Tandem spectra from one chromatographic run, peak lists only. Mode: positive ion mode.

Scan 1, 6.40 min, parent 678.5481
[
1. peak(107.0841, 3)
2. peak(121.0656, 7)
3. peak(161.0918, 2)
4. peak(188.1069, 3)
5. peak(197.1320, 3)
6. peak(209.1131, 2)
7. peak(248.2189, 3)
8. peak(317.2444, 5)
9. peak(337.1049, 61)
10. peak(338.1076, 7)
11. peak(353.2068, 6)
12. peak(359.1684, 2)
13. peak(362.9677, 3)
14. peak(364.8805, 3)
15. peak(365.1365, 100)
16. peak(366.1372, 27)
17. peak(367.1411, 5)
18. peak(379.1554, 3)
19. peak(459.7261, 2)
20. peak(471.8087, 2)
21. peak(474.7542, 3)
22. peak(500.3011, 2)
23. peak(584.7650, 3)
24. peak(597.3236, 2)
25. peak(648.9411, 3)
26. peak(661.4520, 8)
27. peak(662.4538, 5)
28. peak(663.4688, 3)
]

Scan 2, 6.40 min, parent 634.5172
[
1. peak(95.0898, 11)
2. peak(103.0432, 12)
3. peak(121.0627, 14)
4. peak(131.0691, 10)
5. peak(133.0873, 15)
6. peak(135.1209, 12)
7. peak(163.1194, 12)
8. peak(177.1177, 13)
9. peak(221.1445, 10)
10. peak(230.1182, 10)
11. peak(247.2050, 17)
12. peak(252.1403, 11)
13. peak(319.2205, 25)
14. peak(335.2622, 13)
15. peak(337.1056, 100)
16. peak(338.1054, 41)
17. peak(339.7068, 11)
18. peak(347.2197, 10)
19. peak(375.8654, 11)
20. peak(425.9354, 10)
21. peak(455.2185, 15)
22. peak(480.2369, 10)
23. peak(529.3680, 10)
24. peak(534.2280, 10)
25. peak(535.2947, 10)
26. peak(617.4307, 65)
27. peak(618.4227, 26)
28. peak(619.4232, 14)
]

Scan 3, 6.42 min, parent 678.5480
[
1. peak(121.0664, 5)
2. peak(133.0864, 9)
3. peak(147.1233, 3)
4. peak(166.0961, 3)
5. peak(177.1107, 6)
6. peak(178.1222, 3)
7. peak(178.1422, 3)
8. peak(190.1190, 3)
9. peak(247.2074, 13)
10. peak(265.1594, 5)
11. peak(331.1718, 5)
12. peak(335.2560, 5)
13. peak(337.1055, 57)
14. peak(338.1068, 9)
15. peak(339.1131, 3)
16. peak(365.1367, 100)
17. peak(366.1390, 43)
18. peak(367.1412, 4)
19. peak(371.2310, 5)
20. peak(379.1491, 5)
21. peak(484.8618, 3)
22. peak(505.3074, 3)
23. peak(532.7858, 3)
24. peak(535.3088, 4)
25. peak(597.3119, 3)
26. peak(661.4514, 25)
27. peak(662.4509, 11)
28. peak(663.4623, 3)
]

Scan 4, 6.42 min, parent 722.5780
[
1. peak(133.0868, 29)
2. peak(134.0889, 17)
3. peak(147.0790, 53)
4. peak(169.1877, 17)
5. peak(184.1089, 17)
6. peak(219.1208, 23)
7. peak(223.8906, 20)
8. peak(247.2041, 31)
9. peak(248.0654, 17)
10. peak(259.1163, 19)
11. peak(267.1476, 17)
12. peak(278.2077, 19)
13. peak(315.1891, 18)
14. peak(337.1063, 23)
15. peak(365.1345, 100)
16. peak(366.1340, 37)
17. peak(379.1515, 72)
18. peak(380.1538, 34)
19. peak(381.1070, 34)
20. peak(381.1567, 21)
21. peak(391.1936, 20)
22. peak(421.3153, 18)
23. peak(443.0919, 19)
24. peak(485.3698, 18)
25. peak(705.4801, 70)
26. peak(706.4863, 18)
27. peak(719.2862, 23)
28. peak(719.4515, 18)
]

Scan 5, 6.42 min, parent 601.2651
[
1. peak(102.0686, 24)
2. peak(105.0347, 65)
3. peak(133.0856, 24)
4. peak(164.0806, 22)
5. peak(192.0924, 20)
6. peak(233.0833, 22)
7. peak(261.1096, 58)
8. peak(262.1111, 22)
9. peak(279.2366, 23)
10. peak(299.1616, 21)
11. peak(331.9173, 29)
12. peak(355.1816, 22)
13. peak(359.1909, 31)
14. peak(365.1352, 100)
15. peak(366.1480, 42)
16. peak(421.2459, 21)
17. peak(422.1185, 22)
18. peak(423.3541, 21)
19. peak(478.1389, 25)
20. peak(483.2827, 21)
21. peak(505.0348, 26)
22. peak(538.0994, 24)
23. peak(555.2849, 24)
24. peak(565.3513, 21)
25. peak(571.0240, 21)
26. peak(593.9010, 22)
27. peak(594.4258, 45)
28. peak(596.3991, 21)
]

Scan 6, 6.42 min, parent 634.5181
[
1. peak(103.0552, 10)
2. peak(104.0628, 11)
3. peak(118.0780, 13)
4. peak(121.0626, 19)
5. peak(131.0940, 10)
6. peak(133.0849, 18)
7. peak(163.1127, 11)
8. peak(177.1103, 16)
9. peak(221.1359, 15)
10. peak(223.1267, 11)
11. peak(247.2025, 12)
12. peak(291.2298, 16)
13. peak(335.2572, 23)
14. peak(337.1019, 46)
15. peak(345.2145, 15)
16. peak(365.1375, 17)
17. peak(396.2313, 10)
18. peak(457.1037, 12)
19. peak(491.2821, 20)
20. peak(492.2974, 14)
21. peak(529.3795, 16)
22. peak(617.4240, 100)
23. peak(618.4337, 41)
24. peak(619.4308, 13)
25. peak(620.4573, 11)
26. peak(620.7595, 10)
27. peak(631.4329, 12)
28. peak(632.4121, 11)
]

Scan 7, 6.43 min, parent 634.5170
[
1. peak(121.0627, 15)
2. peak(131.0715, 22)
3. peak(133.0860, 37)
4. peak(135.0814, 13)
5. peak(149.1292, 15)
6. peak(188.1039, 11)
7. peak(221.1367, 26)
8. peak(247.2098, 15)
9. peak(251.1514, 10)
10. peak(265.1660, 10)
11. peak(273.2127, 15)
12. peak(276.1519, 10)
13. peak(283.1705, 15)
14. peak(291.2309, 24)
15. peak(298.7385, 10)
16. peak(317.2288, 11)
17. peak(328.3300, 10)
18. peak(336.2578, 15)
19. peak(337.1058, 10)
20. peak(338.1076, 14)
21. peak(353.2208, 11)
22. peak(365.1384, 14)
23. peak(491.2819, 16)
24. peak(529.3698, 11)
25. peak(574.4160, 10)
26. peak(617.4244, 100)
27. peak(618.4261, 54)
28. peak(619.4313, 13)
]

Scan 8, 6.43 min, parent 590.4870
[
1. peak(89.0356, 9)
2. peak(107.0470, 15)
3. peak(133.0871, 18)
4. peak(134.0712, 9)
5. peak(145.1005, 14)
6. peak(166.0908, 8)
7. peak(177.1125, 19)
8. peak(188.1039, 11)
9. peak(221.1362, 25)
10. peak(247.2087, 13)
11. peak(265.1652, 15)
12. peak(291.2319, 10)
13. peak(317.2536, 10)
14. peak(335.2501, 12)
15. peak(336.2646, 12)
16. peak(347.2600, 9)
17. peak(364.7889, 8)
18. peak(365.1338, 8)
19. peak(379.1523, 9)
20. peak(447.2572, 20)
21. peak(467.3383, 8)
22. peak(502.2502, 9)
23. peak(529.3827, 13)
24. peak(531.3958, 8)
25. peak(557.5824, 8)
26. peak(573.4018, 100)
27. peak(574.3997, 41)
28. peak(576.3952, 8)
]

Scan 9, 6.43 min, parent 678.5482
[
1. peak(115.0511, 3)
2. peak(121.0655, 5)
3. peak(133.0847, 5)
4. peak(195.1159, 5)
5. peak(221.1471, 3)
6. peak(232.1340, 3)
7. peak(233.0710, 4)
8. peak(273.2193, 3)
9. peak(282.9597, 3)
10. peak(298.7440, 3)
11. peak(315.1677, 3)
12. peak(336.3180, 3)
13. peak(337.1032, 63)
14. peak(338.1068, 20)
15. peak(339.0911, 3)
16. peak(340.1133, 3)
17. peak(349.2152, 3)
18. peak(359.2358, 3)
19. peak(365.1364, 100)
20. peak(366.1381, 27)
21. peak(367.2080, 3)
22. peak(368.1458, 3)
23. peak(447.2570, 3)
24. peak(652.9070, 3)
25. peak(659.4003, 5)
26. peak(661.4479, 11)
27. peak(662.4571, 4)
28. peak(663.4141, 3)
]

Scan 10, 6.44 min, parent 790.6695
[
1. peak(109.0972, 28)
2. peak(113.1356, 30)
3. peak(131.0884, 27)
4. peak(182.0160, 27)
5. peak(214.9119, 30)
6. peak(245.0681, 32)
7. peak(248.9741, 27)
8. peak(261.1117, 32)
9. peak(263.2138, 32)
10. peak(269.1888, 30)
11. peak(271.2674, 27)
12. peak(273.1765, 31)
13. peak(363.7037, 38)
14. peak(394.1401, 32)
15. peak(481.9108, 32)
16. peak(485.2993, 35)
17. peak(535.1422, 28)
18. peak(591.3742, 30)
19. peak(603.2643, 28)
20. peak(615.6130, 31)
21. peak(645.8747, 30)
22. peak(737.3781, 30)
23. peak(771.5257, 42)
24. peak(773.5583, 100)
25. peak(774.4584, 30)
26. peak(774.5771, 50)
27. peak(780.4899, 30)
28. peak(788.5659, 89)
]

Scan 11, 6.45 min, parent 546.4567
[
1. peak(120.0518, 6)
2. peak(121.0661, 7)
3. peak(131.0679, 11)
4. peak(133.0849, 16)
5. peak(165.0895, 10)
6. peak(177.1116, 11)
7. peak(209.1147, 7)
8. peak(211.1324, 8)
9. peak(221.1379, 12)
10. peak(247.2052, 9)
11. peak(259.1429, 5)
12. peak(291.2283, 33)
13. peak(298.1718, 7)
14. peak(309.1940, 5)
15. peak(315.1759, 5)
16. peak(335.2570, 13)
17. peak(336.2605, 9)
18. peak(337.1049, 10)
19. peak(353.2263, 5)
20. peak(359.2113, 5)
21. peak(403.2307, 33)
22. peak(404.2378, 11)
23. peak(441.3217, 9)
24. peak(485.3300, 5)
25. peak(512.3645, 5)
26. peak(529.3740, 100)
27. peak(530.3768, 34)
28. peak(531.3778, 8)
]

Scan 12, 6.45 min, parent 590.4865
[
1. peak(103.0572, 10)
2. peak(105.0712, 10)
3. peak(107.0470, 11)
4. peak(107.0799, 10)
5. peak(127.1486, 16)
6. peak(133.0853, 25)
7. peak(149.0127, 10)
8. peak(163.1065, 20)
9. peak(199.0822, 15)
10. peak(199.1310, 13)
11. peak(209.1148, 11)
12. peak(221.1375, 15)
13. peak(223.1563, 10)
14. peak(232.1272, 11)
15. peak(243.1485, 10)
16. peak(245.1273, 10)
17. peak(287.1557, 11)
18. peak(291.2320, 28)
19. peak(309.1226, 11)
20. peak(309.1935, 11)
21. peak(353.2394, 11)
22. peak(379.2878, 15)
23. peak(381.6962, 14)
24. peak(403.2411, 11)
25. peak(447.2603, 15)
26. peak(448.2612, 16)
27. peak(573.3973, 100)
28. peak(574.4088, 68)
]

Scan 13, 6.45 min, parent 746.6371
[
1. peak(130.0729, 17)
2. peak(133.0869, 43)
3. peak(137.1319, 17)
4. peak(143.0831, 20)
5. peak(144.0885, 17)
6. peak(177.1114, 17)
7. peak(193.1105, 20)
8. peak(227.2348, 19)
9. peak(269.2476, 19)
10. peak(278.2175, 20)
11. peak(307.1543, 20)
12. peak(315.2948, 22)
13. peak(331.1569, 19)
14. peak(359.3226, 17)
15. peak(437.1730, 17)
16. peak(453.0700, 19)
17. peak(462.7230, 17)
18. peak(480.2234, 20)
19. peak(510.0600, 17)
20. peak(547.3300, 26)
21. peak(676.4385, 18)
22. peak(705.3306, 24)
23. peak(727.5148, 24)
24. peak(729.5458, 100)
25. peak(730.5432, 36)
26. peak(744.1639, 25)
27. peak(744.5458, 90)
28. peak(744.8420, 19)
]

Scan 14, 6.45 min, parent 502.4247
[
1. peak(133.0852, 21)
2. peak(149.1034, 7)
3. peak(160.1316, 6)
4. peak(165.0925, 8)
5. peak(167.0891, 7)
6. peak(177.1082, 7)
7. peak(189.0404, 7)
8. peak(221.1365, 15)
9. peak(253.1450, 6)
10. peak(271.1572, 12)
11. peak(291.2318, 19)
12. peak(292.1636, 6)
13. peak(315.1726, 8)
14. peak(318.2105, 6)
15. peak(335.2599, 8)
16. peak(336.2707, 6)
17. peak(343.1635, 6)
18. peak(359.2043, 47)
19. peak(360.2084, 15)
20. peak(403.2190, 7)
21. peak(406.2508, 8)
22. peak(461.3341, 6)
23. peak(472.7890, 7)
24. peak(485.3468, 100)
25. peak(486.3520, 20)
26. peak(487.3565, 10)
27. peak(488.2691, 7)
28. peak(498.4834, 7)
]

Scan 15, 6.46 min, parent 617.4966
[
1. peak(133.0823, 33)
2. peak(163.0964, 17)
3. peak(177.1087, 27)
4. peak(205.1592, 16)
5. peak(245.0713, 17)
6. peak(271.2631, 27)
7. peak(291.2332, 20)
8. peak(298.1787, 20)
9. peak(299.1855, 17)
10. peak(337.1067, 100)
11. peak(339.2156, 16)
12. peak(359.2133, 16)
13. peak(365.1385, 27)
14. peak(386.7976, 20)
15. peak(397.2052, 16)
16. peak(453.3324, 17)
17. peak(455.2181, 19)
18. peak(483.8507, 21)
19. peak(489.0382, 18)
20. peak(516.3069, 17)
21. peak(572.9161, 17)
22. peak(583.8608, 17)
23. peak(608.9114, 18)
24. peak(614.4844, 49)
25. peak(614.8538, 19)
26. peak(615.3633, 37)
27. peak(615.4938, 43)
28. peak(615.9255, 51)
]

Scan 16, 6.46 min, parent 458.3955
[
1. peak(121.0660, 7)
2. peak(133.0866, 20)
3. peak(135.1138, 6)
4. peak(136.1326, 5)
5. peak(141.1727, 5)
6. peak(145.0982, 8)
7. peak(162.0975, 5)
8. peak(165.0918, 9)
9. peak(175.0930, 6)
10. peak(177.1146, 13)
11. peak(183.0932, 6)
12. peak(199.1291, 6)
13. peak(209.1153, 8)
14. peak(210.1182, 5)
15. peak(259.1301, 5)
16. peak(290.2670, 5)
17. peak(291.2322, 13)
18. peak(309.2030, 8)
19. peak(315.1816, 100)
20. peak(316.1820, 11)
21. peak(335.2582, 6)
22. peak(363.3017, 14)
23. peak(363.3513, 6)
24. peak(417.0625, 6)
25. peak(438.7499, 6)
26. peak(441.3215, 57)
27. peak(442.3219, 12)
28. peak(443.3293, 9)
]

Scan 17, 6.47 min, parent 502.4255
[
1. peak(119.0867, 5)
2. peak(121.0641, 7)
3. peak(133.0872, 13)
4. peak(136.1211, 4)
5. peak(155.0974, 6)
6. peak(165.0882, 10)
7. peak(177.1111, 6)
8. peak(178.1154, 4)
9. peak(206.1658, 4)
10. peak(209.1146, 9)
11. peak(221.1398, 9)
12. peak(247.2041, 4)
13. peak(253.1420, 5)
14. peak(255.1582, 5)
15. peak(264.1470, 5)
16. peak(291.2362, 11)
17. peak(292.2378, 6)
18. peak(315.1733, 5)
19. peak(335.2634, 6)
20. peak(359.2061, 46)
21. peak(360.2083, 18)
22. peak(424.3816, 7)
23. peak(469.7853, 6)
24. peak(472.2910, 6)
25. peak(473.2980, 6)
26. peak(485.3480, 100)
27. peak(486.3504, 34)
28. peak(487.3515, 7)
]

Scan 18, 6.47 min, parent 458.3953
[
1. peak(106.0783, 6)
2. peak(108.0884, 7)
3. peak(119.0845, 8)
4. peak(121.0655, 10)
5. peak(121.0998, 6)
6. peak(133.0853, 13)
7. peak(141.1161, 11)
8. peak(149.0672, 8)
9. peak(159.1219, 6)
10. peak(165.0911, 6)
11. peak(177.1116, 10)
12. peak(183.0987, 6)
13. peak(291.2023, 7)
14. peak(291.2299, 15)
15. peak(310.0118, 9)
16. peak(315.1804, 95)
17. peak(316.1815, 12)
18. peak(360.6884, 6)
19. peak(400.2027, 6)
20. peak(413.3305, 6)
21. peak(414.3376, 9)
22. peak(416.0604, 6)
23. peak(428.2773, 6)
24. peak(434.0860, 10)
25. peak(438.0758, 6)
26. peak(441.3194, 100)
27. peak(442.3257, 25)
28. peak(452.3258, 6)
]

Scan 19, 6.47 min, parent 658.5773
[
1. peak(107.0841, 12)
2. peak(112.1208, 14)
3. peak(117.0925, 15)
4. peak(133.0854, 45)
5. peak(163.0762, 13)
6. peak(164.9987, 13)
7. peak(192.0208, 15)
8. peak(193.1659, 13)
9. peak(212.1174, 13)
10. peak(215.1512, 13)
11. peak(221.1412, 12)
12. peak(223.1499, 13)
13. peak(241.0822, 12)
14. peak(267.1477, 14)
15. peak(271.1629, 13)
16. peak(365.1376, 100)
17. peak(440.8850, 14)
18. peak(459.2818, 13)
19. peak(460.2849, 14)
20. peak(484.7524, 13)
21. peak(556.3677, 14)
22. peak(560.8552, 13)
23. peak(604.3739, 13)
24. peak(616.1120, 13)
25. peak(639.4761, 20)
26. peak(641.4800, 61)
27. peak(642.4868, 18)
28. peak(656.4922, 60)
]

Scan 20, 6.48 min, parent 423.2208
[
1. peak(124.0759, 31)
2. peak(133.0871, 30)
3. peak(168.1239, 37)
4. peak(177.1194, 28)
5. peak(199.0936, 30)
6. peak(199.1385, 31)
7. peak(223.0733, 30)
8. peak(227.0551, 39)
9. peak(227.0761, 36)
10. peak(233.0894, 33)
11. peak(239.1429, 42)
12. peak(255.1007, 31)
13. peak(263.2430, 36)
14. peak(263.9726, 33)
15. peak(269.0749, 28)
16. peak(283.1741, 36)
17. peak(301.1425, 28)
18. peak(301.2733, 28)
19. peak(306.3083, 36)
20. peak(307.1754, 33)
21. peak(331.2259, 31)
22. peak(335.1940, 43)
23. peak(371.2050, 63)
24. peak(398.8635, 46)
25. peak(407.3356, 30)
26. peak(408.2933, 39)
27. peak(420.2823, 97)
28. peak(421.2856, 100)
]

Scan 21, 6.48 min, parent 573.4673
[
1. peak(102.0727, 14)
2. peak(124.0826, 14)
3. peak(125.0834, 16)
4. peak(133.0863, 51)
5. peak(259.1143, 15)
6. peak(261.1095, 38)
7. peak(262.1114, 20)
8. peak(265.1625, 22)
9. peak(269.2086, 16)
10. peak(315.2950, 21)
11. peak(335.1926, 19)
12. peak(337.1031, 68)
13. peak(337.1915, 19)
14. peak(349.1821, 13)
15. peak(358.7690, 16)
16. peak(364.1136, 16)
17. peak(365.1351, 29)
18. peak(374.7444, 13)
19. peak(480.8034, 19)
20. peak(481.3135, 19)
21. peak(513.6678, 13)
22. peak(553.4193, 16)
23. peak(564.8906, 25)
24. peak(569.8892, 15)
25. peak(570.4557, 100)
26. peak(571.3932, 15)
27. peak(571.4655, 65)
28. peak(571.9014, 61)
]

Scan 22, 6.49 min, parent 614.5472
[
1. peak(111.1189, 13)
2. peak(177.1115, 18)
3. peak(181.1962, 13)
4. peak(183.2224, 13)
5. peak(212.1318, 15)
6. peak(221.1400, 16)
7. peak(222.1389, 14)
8. peak(251.9193, 17)
9. peak(265.1642, 17)
10. peak(277.0945, 13)
11. peak(283.1711, 13)
12. peak(319.0837, 13)
13. peak(319.2223, 18)
14. peak(337.1055, 42)
15. peak(371.1927, 14)
16. peak(415.2540, 45)
17. peak(421.8868, 17)
18. peak(524.8398, 17)
19. peak(526.3302, 13)
20. peak(553.4343, 13)
21. peak(582.8735, 14)
22. peak(583.3582, 20)
23. peak(595.4371, 20)
24. peak(597.4551, 87)
25. peak(598.4585, 79)
26. peak(599.4619, 18)
27. peak(612.3671, 16)
28. peak(612.4683, 100)
]

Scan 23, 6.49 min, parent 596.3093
[
1. peak(91.0555, 6)
2. peak(105.0333, 48)
3. peak(106.0351, 5)
4. peak(133.0934, 6)
5. peak(149.0249, 5)
6. peak(149.0602, 57)
7. peak(163.0753, 100)
8. peak(164.0791, 17)
9. peak(165.0832, 8)
10. peak(177.1114, 6)
11. peak(178.1320, 5)
12. peak(193.0855, 54)
13. peak(199.1272, 8)
14. peak(221.1173, 29)
15. peak(221.1710, 6)
16. peak(233.0731, 6)
17. peak(265.1585, 8)
18. peak(301.2159, 6)
19. peak(341.1022, 37)
20. peak(342.1048, 10)
21. peak(343.1104, 7)
22. peak(369.1352, 6)
23. peak(399.1461, 6)
24. peak(415.2567, 7)
25. peak(416.2499, 7)
26. peak(502.8122, 6)
27. peak(579.2212, 6)
28. peak(593.3652, 8)
]

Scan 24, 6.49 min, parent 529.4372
[
1. peak(111.1168, 14)
2. peak(131.0634, 15)
3. peak(133.0841, 32)
4. peak(167.0686, 13)
5. peak(177.1156, 16)
6. peak(221.1367, 30)
7. peak(260.8485, 15)
8. peak(271.2623, 34)
9. peak(289.1584, 22)
10. peak(315.2915, 19)
11. peak(339.7360, 15)
12. peak(371.7253, 15)
13. peak(423.8165, 15)
14. peak(426.2882, 14)
15. peak(428.2593, 22)
16. peak(436.7789, 23)
17. peak(509.4042, 33)
18. peak(510.4092, 32)
19. peak(520.8713, 64)
20. peak(521.3715, 71)
21. peak(521.8818, 22)
22. peak(522.3767, 14)
23. peak(523.3481, 52)
24. peak(523.8485, 24)
25. peak(524.2539, 16)
26. peak(526.4332, 100)
27. peak(527.4348, 80)
28. peak(527.8766, 35)
]

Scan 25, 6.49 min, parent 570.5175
[
1. peak(93.0668, 9)
2. peak(97.1010, 12)
3. peak(133.0881, 31)
4. peak(134.0874, 10)
5. peak(135.1139, 10)
6. peak(177.1124, 15)
7. peak(213.1262, 10)
8. peak(221.1362, 18)
9. peak(230.1543, 10)
10. peak(265.1626, 12)
11. peak(266.1639, 10)
12. peak(309.1945, 13)
13. peak(337.1025, 25)
14. peak(342.7697, 16)
15. peak(353.2172, 10)
16. peak(371.2306, 34)
17. peak(412.2398, 12)
18. peak(439.0417, 10)
19. peak(480.7986, 10)
20. peak(538.3266, 10)
21. peak(538.3638, 10)
22. peak(538.8428, 16)
23. peak(551.4144, 25)
24. peak(552.4172, 15)
25. peak(553.4295, 100)
26. peak(554.4342, 31)
27. peak(568.4427, 50)
28. peak(568.8765, 13)
]

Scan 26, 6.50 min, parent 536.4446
[
1. peak(99.0443, 18)
2. peak(102.0645, 17)
3. peak(133.0856, 46)
4. peak(134.0861, 17)
5. peak(155.0974, 17)
6. peak(177.1126, 17)
7. peak(193.1575, 17)
8. peak(213.2191, 19)
9. peak(261.1103, 37)
10. peak(287.1727, 17)
11. peak(299.2510, 18)
12. peak(318.2072, 18)
13. peak(436.7879, 20)
14. peak(439.2542, 21)
15. peak(483.8423, 18)
16. peak(487.5403, 19)
17. peak(491.5610, 18)
18. peak(513.2983, 17)
19. peak(519.6013, 17)
20. peak(527.8771, 69)
21. peak(528.3818, 78)
22. peak(528.8726, 22)
23. peak(528.9037, 24)
24. peak(530.3533, 100)
25. peak(530.8465, 17)
26. peak(532.8546, 19)
27. peak(534.3369, 70)
28. peak(534.8420, 57)
]

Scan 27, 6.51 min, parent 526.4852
[
1. peak(124.0781, 6)
2. peak(127.1508, 7)
3. peak(133.0858, 21)
4. peak(163.0253, 8)
5. peak(199.1243, 9)
6. peak(221.1376, 20)
7. peak(243.1534, 12)
8. peak(254.1488, 6)
9. peak(261.1677, 7)
10. peak(265.1580, 8)
11. peak(266.1606, 6)
12. peak(287.1848, 7)
13. peak(305.7412, 5)
14. peak(309.1882, 8)
15. peak(315.2852, 8)
16. peak(327.2018, 31)
17. peak(428.2604, 10)
18. peak(434.2100, 6)
19. peak(494.3096, 12)
20. peak(494.8124, 11)
21. peak(507.3871, 21)
22. peak(508.3851, 6)
23. peak(509.4060, 100)
24. peak(510.4116, 36)
25. peak(511.4214, 7)
26. peak(521.3655, 8)
27. peak(523.3193, 7)
28. peak(524.4169, 14)
]

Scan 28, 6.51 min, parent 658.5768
[
1. peak(125.1326, 14)
2. peak(133.0856, 44)
3. peak(142.0860, 17)
4. peak(155.0973, 16)
5. peak(177.1128, 40)
6. peak(193.0746, 18)
7. peak(220.1254, 17)
8. peak(222.1477, 23)
9. peak(252.1780, 15)
10. peak(271.2627, 15)
11. peak(303.1326, 16)
12. peak(309.1848, 21)
13. peak(319.2221, 15)
14. peak(337.1025, 17)
15. peak(343.0493, 15)
16. peak(351.0829, 14)
17. peak(365.1375, 16)
18. peak(392.1141, 14)
19. peak(393.2290, 15)
20. peak(441.2647, 24)
21. peak(459.2860, 18)
22. peak(460.2843, 24)
23. peak(491.3889, 15)
24. peak(639.4759, 23)
25. peak(641.4848, 100)
26. peak(642.4794, 36)
27. peak(656.4941, 45)
28. peak(656.9293, 19)
]

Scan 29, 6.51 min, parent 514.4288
[
1. peak(131.0716, 10)
2. peak(133.0845, 30)
3. peak(144.0813, 10)
4. peak(167.1045, 10)
5. peak(175.1509, 10)
6. peak(189.0513, 10)
7. peak(240.1075, 9)
8. peak(281.1668, 9)
9. peak(317.7034, 9)
10. peak(336.7448, 10)
11. peak(340.2234, 10)
12. peak(375.1974, 10)
13. peak(379.2259, 10)
14. peak(414.7544, 27)
15. peak(415.7631, 12)
16. peak(492.7384, 10)
17. peak(497.3456, 14)
18. peak(505.8631, 100)
19. peak(506.3675, 46)
20. peak(506.8624, 31)
21. peak(507.3677, 21)
22. peak(508.3397, 32)
23. peak(508.8448, 15)
24. peak(509.3423, 14)
25. peak(511.3586, 11)
26. peak(512.3289, 30)
27. peak(512.4130, 18)
28. peak(512.8240, 17)
]

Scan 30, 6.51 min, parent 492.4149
[
1. peak(133.0858, 21)
2. peak(199.1205, 12)
3. peak(221.1408, 12)
4. peak(265.1644, 12)
5. peak(276.1718, 7)
6. peak(277.0994, 10)
7. peak(309.2010, 9)
8. peak(318.6718, 7)
9. peak(342.1808, 7)
10. peak(392.7445, 16)
11. peak(393.7496, 7)
12. peak(395.2253, 15)
13. peak(403.2061, 7)
14. peak(413.2777, 8)
15. peak(421.3477, 7)
16. peak(455.3364, 7)
17. peak(483.8490, 100)
18. peak(484.3501, 75)
19. peak(484.8593, 21)
20. peak(486.3315, 35)
21. peak(486.8231, 16)
22. peak(487.3270, 36)
23. peak(489.3641, 10)
24. peak(490.3137, 33)
25. peak(490.8146, 32)
]

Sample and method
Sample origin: Homo sapiens
Instrument: maXis
Material: skin swab
Study: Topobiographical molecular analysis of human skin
